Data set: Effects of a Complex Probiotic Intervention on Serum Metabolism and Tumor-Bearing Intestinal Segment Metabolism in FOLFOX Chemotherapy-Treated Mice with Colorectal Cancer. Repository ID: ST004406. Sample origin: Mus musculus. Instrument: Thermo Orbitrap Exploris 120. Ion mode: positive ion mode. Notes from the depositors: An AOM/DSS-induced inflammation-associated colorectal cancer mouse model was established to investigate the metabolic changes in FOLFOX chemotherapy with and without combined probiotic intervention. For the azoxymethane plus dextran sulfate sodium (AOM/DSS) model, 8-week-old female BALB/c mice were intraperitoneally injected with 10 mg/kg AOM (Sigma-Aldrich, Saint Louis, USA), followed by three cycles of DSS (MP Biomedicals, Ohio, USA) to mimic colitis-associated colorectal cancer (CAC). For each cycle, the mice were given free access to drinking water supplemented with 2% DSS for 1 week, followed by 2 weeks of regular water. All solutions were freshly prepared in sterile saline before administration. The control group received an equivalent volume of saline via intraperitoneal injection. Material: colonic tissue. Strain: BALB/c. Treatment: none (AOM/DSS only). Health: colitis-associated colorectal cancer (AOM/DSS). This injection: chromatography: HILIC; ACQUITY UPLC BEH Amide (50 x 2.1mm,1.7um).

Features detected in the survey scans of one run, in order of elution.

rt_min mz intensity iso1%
2.72 230.139 7.1e5 -
2.72 104.053 5.4e5 -
2.72 120.102 5.4e5 -
2.72 84.081 4.7e5 -
2.72 257.005 2.5e5 -
2.72 142.976 2.4e5 -
2.72 235.023 1.8e5 -
2.72 97.991 1.7e5 -
2.72 256.028 1.5e5 -
2.72 412.019 1.5e5 -
2.72 272.982 1.1e5 -
2.72 144.138 9.2e4 -
2.72 313.055 9.1e4 -
2.73 166.051 1.7e6 11
2.73 158.012 1.2e6 6
2.73 240.120 1.2e6 -
2.73 232.049 9.1e5 13
2.73 254.031 7.3e5 -
2.73 159.065 5.0e5 -
2.73 85.028 4.1e5 -
2.73 270.006 3.2e5 -
2.73 85.030 3.0e5 -
2.73 197.992 2.7e5 -
2.73 248.026 2.4e5 -
2.73 300.129 2.3e5 -
2.73 1089.172 2.2e5 -
2.73 229.032 2.0e5 -
2.73 225.072 2.0e5 -
2.73 194.022 1.8e5 -
2.73 352.009 1.8e5 -
2.73 336.034 1.6e5 -
2.73 123.040 1.6e5 -
2.73 286.107 1.5e5 -
2.73 270.059 1.5e5 -
2.73 354.984 1.2e5 -
2.73 258.013 1.2e5 -
2.73 213.054 1.1e5 -
2.73 279.038 1.0e5 -
2.73 371.043 1.0e5 -
2.73 102.055 9.8e4 -
